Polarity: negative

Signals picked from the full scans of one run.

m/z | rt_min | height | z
438.349 | 17.08 | 6.3e1 | -
753.530 | 17.08 | 6.1e1 | -
723.508 | 17.08 | 5.5e1 | -
934.650 | 17.08 | 3.8e1 | -
623.475 | 17.08 | 3.4e1 | -
325.187 | 17.08 | 3.0e1 | -
967.659 | 17.09 | 3.9e1 | -
979.656 | 17.09 | 3.1e1 | -
339.199 | 17.09 | 2.9e1 | -
778.568 | 17.09 | 2.8e1 | -
170.836 | 17.10 | 4.2e1 | -
678.415 | 17.11 | 6.1e1 | -
864.629 | 17.11 | 3.1e1 | -
395.256 | 17.11 | 2.7e1 | -
137.893 | 17.11 | 2.6e1 | -
593.456 | 17.12 | 5.5e1 | -
549.455 | 17.12 | 5.2e1 | -
117.922 | 17.12 | 4.2e1 | -
854.593 | 17.12 | 1.9e1 | -
651.406 | 17.12 | 1.8e1 | -
880.613 | 17.12 | 2.8e1 | -
713.165 | 17.12 | 2.5e1 | -
863.604 | 17.13 | 5.4e1 | -
545.466 | 17.13 | 5.4e1 | -
519.469 | 17.13 | 3.6e1 | -
543.397 | 17.13 | 2.7e1 | -
703.503 | 17.14 | 6.5e1 | -
642.480 | 17.14 | 6.2e1 | -
797.600 | 17.14 | 4.4e1 | -
878.615 | 17.14 | 2.8e1 | -
786.535 | 17.14 | 2.6e1 | -
493.327 | 17.14 | 2.4e1 | -
886.665 | 17.15 | 6.0e1 | -
742.512 | 17.15 | 5.5e1 | -
113.926 | 17.15 | 5.1e1 | -
959.681 | 17.15 | 3.4e1 | -
539.298 | 17.15 | 3.3e1 | -
927.622 | 17.15 | 3.0e1 | -
277.149 | 17.15 | 2.6e1 | -
897.613 | 17.15 | 2.3e1 | -
903.663 | 17.16 | 6.6e1 | -
578.449 | 17.16 | 4.7e1 | -
935.633 | 17.16 | 4.5e1 | -
827.596 | 17.16 | 4.1e1 | -
953.648 | 17.16 | 3.7e1 | -
395.266 | 17.16 | 3.1e1 | -
123.903 | 17.16 | 2.4e1 | -
966.668 | 17.17 | 6.7e1 | -
777.557 | 17.17 | 6.4e1 | -
753.548 | 17.17 | 6.3e1 | -
869.582 | 17.17 | 3.7e1 | -
568.447 | 17.17 | 3.0e1 | -
1057.715 | 17.17 | 2.3e1 | -
409.267 | 17.17 | 2.1e1 | -
1058.687 | 17.17 | 1.5e1 | -
136.863 | 17.17 | 6.3e1 | -
760.543 | 17.17 | 4.8e1 | -
895.628 | 17.17 | 2.9e1 | -
200.857 | 17.17 | 2.8e1 | -
889.633 | 17.18 | 7.0e1 | -
135.895 | 17.18 | 6.1e1 | -
738.534 | 17.18 | 5.0e1 | -
931.664 | 17.18 | 4.4e1 | -
904.639 | 17.18 | 4.3e1 | -
781.599 | 17.18 | 3.3e1 | -
973.620 | 17.18 | 2.9e1 | -
755.522 | 17.19 | 5.8e1 | -
795.390 | 17.19 | 5.3e1 | -
101.932 | 17.19 | 3.8e1 | -
722.514 | 17.19 | 3.7e1 | -
137.891 | 17.19 | 3.4e1 | -
469.320 | 17.19 | 2.4e1 | -
125.898 | 17.19 | 1.7e1 | -
249.156 | 17.19 | 1.7e1 | -
668.515 | 17.20 | 6.6e1 | -
702.515 | 17.20 | 5.6e1 | -
661.473 | 17.20 | 3.7e1 | -
796.393 | 17.21 | 6.3e1 | -
890.629 | 17.21 | 5.1e1 | -
523.351 | 17.21 | 3.3e1 | -
595.468 | 17.21 | 2.6e1 | -
769.434 | 17.22 | 5.6e1 | -
406.270 | 17.22 | 4.6e1 | -
144.924 | 17.22 | 2.8e1 | -
858.561 | 17.22 | 1.7e1 | -
767.434 | 17.23 | 3.4e1 | -
174.831 | 17.23 | 2.9e1 | -
836.591 | 17.23 | 2.1e1 | -
931.629 | 17.25 | 5.1e1 | -
953.631 | 17.25 | 3.0e1 | -
758.542 | 17.25 | 2.2e1 | -
644.461 | 17.25 | 2.1e1 | -
423.304 | 17.26 | 2.8e1 | -
948.671 | 17.26 | 2.5e1 | -
935.650 | 17.27 | 4.6e1 | -
933.661 | 17.27 | 4.4e1 | -
168.835 | 17.27 | 4.4e1 | -
899.638 | 17.27 | 2.9e1 | -
938.653 | 17.27 | 2.6e1 | -
705.487 | 17.28 | 6.6e1 | -
545.472 | 17.28 | 4.8e1 | -
904.666 | 17.28 | 3.6e1 | -
673.529 | 17.28 | 6.1e1 | -
731.506 | 17.28 | 5.9e1 | -
740.554 | 17.28 | 5.5e1 | -
874.627 | 17.28 | 5.2e1 | -
679.496 | 17.28 | 5.1e1 | -
916.635 | 17.28 | 4.6e1 | -
533.463 | 17.28 | 4.2e1 | -
947.659 | 17.28 | 3.7e1 | -
579.437 | 17.28 | 3.6e1 | -
531.460 | 17.28 | 3.4e1 | -
868.573 | 17.29 | 3.1e1 | -
614.416 | 17.29 | 2.6e1 | -
791.568 | 17.30 | 6.3e1 | -
583.450 | 17.30 | 3.8e1 | -
827.600 | 17.30 | 3.3e1 | -
927.622 | 17.30 | 3.0e1 | -
930.662 | 17.30 | 2.5e1 | -
915.642 | 17.31 | 7.0e1 | -
876.601 | 17.31 | 5.6e1 | -
877.618 | 17.31 | 5.3e1 | -
867.594 | 17.31 | 4.8e1 | -
863.620 | 17.31 | 4.7e1 | -
738.536 | 17.31 | 4.4e1 | -
597.466 | 17.31 | 3.7e1 | -
943.619 | 17.31 | 3.1e1 | -
897.608 | 17.31 | 2.6e1 | -
395.265 | 17.31 | 2.4e1 | -
889.614 | 17.32 | 6.9e1 | -
771.562 | 17.32 | 4.6e1 | -
929.642 | 17.32 | 4.4e1 | -
663.485 | 17.32 | 4.3e1 | -
621.478 | 17.33 | 3.4e1 | -
723.519 | 17.34 | 5.9e1 | -
716.501 | 17.34 | 4.2e1 | -
966.668 | 17.34 | 3.8e1 | -
879.590 | 17.34 | 3.1e1 | -
809.606 | 17.34 | 2.8e1 | -
881.600 | 17.34 | 6.6e1 | -
609.479 | 17.34 | 3.4e1 | -
200.857 | 17.34 | 2.8e1 | -
339.205 | 17.34 | 2.7e1 | -
249.147 | 17.34 | 2.6e1 | -
563.471 | 17.36 | 6.1e1 | -
749.523 | 17.36 | 4.4e1 | -
798.601 | 17.36 | 3.7e1 | -
781.582 | 17.36 | 3.4e1 | -
738.520 | 17.36 | 3.2e1 | -
137.890 | 17.36 | 2.7e1 | -
1019.679 | 17.36 | 2.3e1 | -
827.576 | 17.37 | 4.0e1 | -
882.601 | 17.37 | 3.4e1 | -
533.495 | 17.37 | 3.3e1 | -
537.414 | 17.37 | 2.8e1 | -
877.603 | 17.38 | 6.6e1 | -
796.592 | 17.38 | 5.9e1 | -
169.834 | 17.38 | 3.7e1 | -
874.608 | 17.39 | 7.0e1 | -
871.630 | 17.39 | 6.9e1 | 1
731.514 | 17.39 | 6.6e1 | -
916.667 | 17.39 | 6.3e1 | -
888.640 | 17.39 | 6.2e1 | -
797.586 | 17.39 | 5.9e1 | -
496.329 | 17.39 | 5.1e1 | -
740.551 | 17.39 | 5.0e1 | -
922.670 | 17.39 | 4.9e1 | -
659.485 | 17.39 | 4.6e1 | -
535.362 | 17.39 | 4.2e1 | -
825.595 | 17.39 | 3.3e1 | -
660.510 | 17.39 | 3.0e1 | -
718.530 | 17.39 | 3.0e1 | -
678.490 | 17.39 | 2.6e1 | -
950.677 | 17.39 | 2.1e1 | -
171.832 | 17.39 | 2.0e1 | -
485.289 | 17.39 | 5.0e1 | -
904.652 | 17.39 | 4.8e1 | -
651.492 | 17.39 | 4.5e1 | -
730.491 | 17.39 | 4.0e1 | -
578.463 | 17.39 | 3.7e1 | -
746.526 | 17.39 | 3.5e1 | -
123.902 | 17.39 | 2.0e1 | -
986.657 | 17.39 | 1.6e1 | -
628.462 | 17.40 | 6.6e1 | -
705.477 | 17.40 | 6.1e1 | -
935.647 | 17.40 | 5.9e1 | 1
793.568 | 17.40 | 5.5e1 | -
937.658 | 17.40 | 5.2e1 | -
863.613 | 17.40 | 5.0e1 | -
1065.786 | 17.40 | 4.6e1 | -
605.497 | 17.40 | 4.3e1 | -
515.425 | 17.40 | 3.3e1 | -
101.930 | 17.40 | 3.3e1 | -
897.625 | 17.40 | 3.1e1 | -
958.671 | 17.40 | 2.9e1 | -
625.506 | 17.40 | 2.9e1 | -
933.653 | 17.41 | 6.0e1 | -
702.506 | 17.41 | 5.0e1 | -
587.493 | 17.41 | 3.4e1 | -
489.396 | 17.41 | 3.2e1 | -
167.837 | 17.41 | 2.3e1 | -
776.550 | 17.42 | 6.8e1 | -
756.513 | 17.42 | 6.2e1 | -
777.559 | 17.42 | 5.9e1 | -
545.465 | 17.42 | 4.8e1 | -
907.634 | 17.42 | 4.3e1 | -
909.601 | 17.43 | 3.0e1 | -
792.579 | 17.44 | 6.5e1 | -
531.449 | 17.45 | 5.3e1 | -
579.428 | 17.45 | 4.0e1 | -
533.468 | 17.45 | 3.8e1 | -
603.510 | 17.45 | 3.2e1 | -
136.859 | 17.45 | 6.5e1 | -
485.284 | 17.45 | 6.3e1 | -
663.487 | 17.45 | 5.2e1 | -
718.499 | 17.45 | 4.0e1 | -
710.529 | 17.45 | 3.8e1 | -
480.318 | 17.45 | 3.7e1 | -
569.470 | 17.45 | 3.3e1 | -
957.667 | 17.45 | 3.2e1 | -
556.444 | 17.45 | 3.1e1 | -
636.509 | 17.45 | 2.8e1 | -
550.475 | 17.45 | 2.4e1 | -
820.547 | 17.46 | 6.3e1 | -
891.626 | 17.46 | 5.1e1 | -
895.595 | 17.46 | 3.2e1 | -
578.452 | 17.46 | 3.1e1 | -
897.606 | 17.46 | 2.7e1 | -
647.441 | 17.46 | 2.0e1 | -
705.499 | 17.47 | 5.6e1 | -
716.520 | 17.47 | 5.1e1 | -
720.521 | 17.47 | 3.8e1 | -
1020.706 | 17.47 | 2.7e1 | -
783.406 | 17.47 | 2.6e1 | -
505.457 | 17.47 | 2.5e1 | -
135.894 | 17.48 | 6.2e1 | -
876.614 | 17.48 | 5.2e1 | -
597.465 | 17.48 | 4.7e1 | -
807.593 | 17.48 | 4.4e1 | -
763.569 | 17.48 | 3.8e1 | -
822.603 | 17.48 | 2.7e1 | -
794.370 | 17.48 | 1.7e1 | -
893.627 | 17.49 | 4.9e1 | -
935.651 | 17.49 | 4.0e1 | -
483.331 | 17.49 | 3.7e1 | -
571.492 | 17.49 | 3.6e1 | -
537.390 | 17.49 | 2.7e1 | -
543.444 | 17.50 | 4.6e1 | -
406.265 | 17.50 | 4.3e1 | -
892.614 | 17.50 | 3.7e1 | -
858.574 | 17.50 | 3.7e1 | -
101.931 | 17.50 | 3.5e1 | -
621.499 | 17.50 | 3.3e1 | -
781.588 | 17.50 | 3.2e1 | -
736.535 | 17.50 | 3.1e1 | -
541.433 | 17.50 | 3.0e1 | -
761.521 | 17.50 | 5.1e1 | -
864.609 | 17.50 | 3.6e1 | -
497.331 | 17.50 | 3.2e1 | -
786.541 | 17.50 | 2.6e1 | -
739.536 | 17.51 | 7.0e1 | -
920.665 | 17.51 | 6.8e1 | -
862.622 | 17.51 | 6.1e1 | -
719.532 | 17.51 | 4.5e1 | -
763.545 | 17.51 | 4.4e1 | -
581.477 | 17.51 | 3.2e1 | -
277.145 | 17.51 | 2.7e1 | -
200.851 | 17.51 | 2.4e1 | -
395.250 | 17.51 | 2.2e1 | -
929.647 | 17.52 | 5.6e1 | 1
721.519 | 17.52 | 5.5e1 | -
647.486 | 17.52 | 4.7e1 | -
904.637 | 17.52 | 4.6e1 | -
947.657 | 17.52 | 3.2e1 | -
722.533 | 17.52 | 2.8e1 | -
350.245 | 17.52 | 2.2e1 | -
925.225 | 17.52 | 1.7e1 | -
872.642 | 17.53 | 4.3e1 | -
932.640 | 17.53 | 4.1e1 | -
654.504 | 17.53 | 3.8e1 | -
943.649 | 17.53 | 3.6e1 | -
201.805 | 17.53 | 2.3e1 | -
768.575 | 17.53 | 2.0e1 | -
951.650 | 17.54 | 5.5e1 | -
796.596 | 17.54 | 5.2e1 | -
718.509 | 17.54 | 4.2e1 | -
174.827 | 17.54 | 3.9e1 | -
893.599 | 17.54 | 3.5e1 | -
973.671 | 17.54 | 3.4e1 | -
869.603 | 17.54 | 3.1e1 | -
568.453 | 17.54 | 2.0e1 | -
993.680 | 17.54 | 1.9e1 | -
790.559 | 17.55 | 6.6e1 | -
567.455 | 17.55 | 3.3e1 | -
825.567 | 17.55 | 2.8e1 | -
729.497 | 17.56 | 6.1e1 | -
849.615 | 17.56 | 5.3e1 | -
702.514 | 17.56 | 5.1e1 | -
858.588 | 17.56 | 5.1e1 | -
164.836 | 17.56 | 4.8e1 | -
614.455 | 17.56 | 4.4e1 | -
935.661 | 17.56 | 4.2e1 | -
740.555 | 17.56 | 3.9e1 | -
777.599 | 17.56 | 3.0e1 | -
617.520 | 17.56 | 2.7e1 | -
468.325 | 17.56 | 5.9e1 | -
117.924 | 17.56 | 4.5e1 | -
966.646 | 17.56 | 3.8e1 | -
752.514 | 17.56 | 2.3e1 | -
409.266 | 17.56 | 2.2e1 | -
716.515 | 17.57 | 4.4e1 | -
851.568 | 17.57 | 3.7e1 | -
867.596 | 17.57 | 3.6e1 | -
895.612 | 17.57 | 2.9e1 | -
769.381 | 17.57 | 2.3e1 | -
924.652 | 17.57 | 2.0e1 | -
483.324 | 17.58 | 3.6e1 | -
881.604 | 17.58 | 3.5e1 | -
757.552 | 17.58 | 3.4e1 | -
200.857 | 17.58 | 2.3e1 | -
929.666 | 17.59 | 6.4e1 | -
452.341 | 17.59 | 6.4e1 | -
744.493 | 17.59 | 3.4e1 | -
790.568 | 17.60 | 6.6e1 | -
857.574 | 17.60 | 5.8e1 | -
480.336 | 17.60 | 2.8e1 | -
925.611 | 17.60 | 2.1e1 | -
249.147 | 17.61 | 2.0e1 | -
871.643 | 17.61 | 5.7e1 | -
543.447 | 17.61 | 5.6e1 | -
468.315 | 17.61 | 4.4e1 | -
406.272 | 17.61 | 4.4e1 | -
754.535 | 17.61 | 4.2e1 | -
339.197 | 17.61 | 3.3e1 | -
623.473 | 17.61 | 3.1e1 | -
888.642 | 17.62 | 6.7e1 | -
747.508 | 17.62 | 4.2e1 | -
966.673 | 17.62 | 3.8e1 | -
841.568 | 17.62 | 3.4e1 | -
321.217 | 17.62 | 2.4e1 | -
610.460 | 17.62 | 1.7e1 | -
682.508 | 17.63 | 7.0e1 | -
577.458 | 17.63 | 6.0e1 | -
872.616 | 17.63 | 4.1e1 | -
169.835 | 17.63 | 4.1e1 | -
547.492 | 17.63 | 3.4e1 | -
137.892 | 17.63 | 3.2e1 | -
167.838 | 17.63 | 2.6e1 | -
567.452 | 17.63 | 2.6e1 | -
953.660 | 17.64 | 3.9e1 | -
117.920 | 17.64 | 3.9e1 | -
806.584 | 17.64 | 3.6e1 | -
665.487 | 17.64 | 2.9e1 | -
407.272 | 17.64 | 2.5e1 | -
935.670 | 17.64 | 2.4e1 | -
991.694 | 17.64 | 2.0e1 | -
127.897 | 17.64 | 1.9e1 | -
857.589 | 17.65 | 5.9e1 | 1
743.476 | 17.65 | 5.8e1 | -
874.613 | 17.65 | 5.6e1 | -
668.516 | 17.65 | 5.0e1 | -
886.652 | 17.65 | 4.9e1 | -
485.277 | 17.65 | 4.6e1 | -
797.411 | 17.65 | 4.0e1 | -
813.562 | 17.65 | 3.8e1 | -
171.832 | 17.65 | 2.9e1 | -
277.143 | 17.65 | 2.2e1 | -
931.642 | 17.66 | 6.5e1 | -
561.461 | 17.66 | 5.1e1 | -
174.829 | 17.66 | 4.6e1 | -
913.622 | 17.66 | 3.2e1 | -
666.520 | 17.66 | 1.9e1 | -
915.645 | 17.67 | 7.0e1 | -
753.543 | 17.67 | 6.6e1 | -
921.672 | 17.67 | 3.8e1 | -
693.522 | 17.67 | 6.2e1 | -
888.653 | 17.67 | 6.1e1 | -
485.288 | 17.67 | 5.2e1 | -
644.448 | 17.67 | 4.2e1 | -
793.581 | 17.67 | 3.7e1 | -
630.444 | 17.68 | 6.8e1 | -
545.450 | 17.68 | 5.9e1 | -
717.524 | 17.68 | 5.8e1 | -
797.590 | 17.68 | 5.6e1 | -
972.628 | 17.68 | 3.9e1 | -
144.921 | 17.68 | 2.3e1 | -
865.589 | 17.69 | 4.6e1 | -
781.574 | 17.69 | 3.7e1 | -
780.569 | 17.69 | 2.3e1 | -
672.511 | 17.70 | 6.6e1 | -
971.612 | 17.70 | 5.0e1 | -
955.631 | 17.70 | 2.6e1 | -
578.440 | 17.70 | 2.2e1 | -
395.252 | 17.70 | 2.0e1 | -
733.508 | 17.71 | 7.0e1 | -
168.837 | 17.71 | 6.5e1 | -
776.549 | 17.71 | 5.6e1 | -
543.445 | 17.71 | 5.2e1 | -
763.519 | 17.71 | 4.7e1 | -
406.264 | 17.71 | 4.4e1 | -
